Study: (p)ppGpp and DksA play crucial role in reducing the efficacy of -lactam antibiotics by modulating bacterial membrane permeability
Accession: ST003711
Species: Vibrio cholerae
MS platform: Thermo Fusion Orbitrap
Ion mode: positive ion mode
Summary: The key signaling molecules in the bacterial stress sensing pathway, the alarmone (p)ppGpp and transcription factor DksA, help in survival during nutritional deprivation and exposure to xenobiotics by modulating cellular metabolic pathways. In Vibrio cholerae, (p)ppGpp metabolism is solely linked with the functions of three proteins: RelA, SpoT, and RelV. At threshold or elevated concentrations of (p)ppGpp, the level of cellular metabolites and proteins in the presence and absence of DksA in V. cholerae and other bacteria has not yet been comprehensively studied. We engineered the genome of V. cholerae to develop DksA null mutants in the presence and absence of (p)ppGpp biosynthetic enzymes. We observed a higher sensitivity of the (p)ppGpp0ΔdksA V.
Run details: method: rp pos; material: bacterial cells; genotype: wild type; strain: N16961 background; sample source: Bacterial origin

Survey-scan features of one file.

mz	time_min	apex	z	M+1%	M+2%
302.1599	9.05	2.4e4	-	-	-
225.1485	9.05	2.3e4	-	-	-
299.2885	9.05	1.9e4	-	-	-
221.1169	9.05	1.7e4	-	-	-
212.0530	9.05	1.2e4	-	-	-
315.1568	9.05	8.2e3	-	-	-
136.9896	9.08	3.9e4	-	-	-
231.1018	9.08	3.0e4	-	-	-
235.1306	9.08	1.9e4	-	-	-
165.0908	9.08	1.9e4	-	-	-
199.1329	9.08	1.7e4	-	-	-
120.0198	9.08	1.5e4	-	-	-
259.0941	9.08	1.5e4	-	-	-
231.1591	9.08	1.4e4	-	-	-
129.0547	9.08	1.2e4	-	-	-
142.0349	9.08	1.1e4	-	-	-
164.1046	9.08	1.1e4	-	-	-
143.9968	9.08	9.4e3	-	-	-
409.0384	9.11	3.4e4	3	95	-
179.1042	9.11	2.9e4	-	-	-
310.2070	9.11	2.3e4	-	-	-
177.0910	9.11	1.8e4	-	-	-
88.9911	9.11	1.8e4	-	-	-
205.1219	9.11	1.8e4	-	-	-
175.1329	9.11	1.7e4	-	-	-
241.2049	9.11	1.3e4	-	-	-
253.1801	9.11	1.2e4	-	-	-
173.0785	9.14	1.3e4	-	-	-
181.0495	9.16	4.3e4	-	-	-
257.0785	9.16	4.2e4	-	-	-
274.1649	9.16	3.3e4	-	-	-
288.1806	9.16	2.4e4	-	-	-
189.1274	9.16	2.1e4	-	-	-
237.1489	9.16	1.9e4	-	-	-
159.9822	9.16	1.8e4	-	-	-
175.1116	9.16	1.1e4	-	-	-
141.0659	9.16	1.0e4	-	-	-
139.0502	9.16	9.3e3	-	-	-
309.1308	9.19	3.8e4	-	-	-
221.1173	9.19	1.4e4	-	-	-
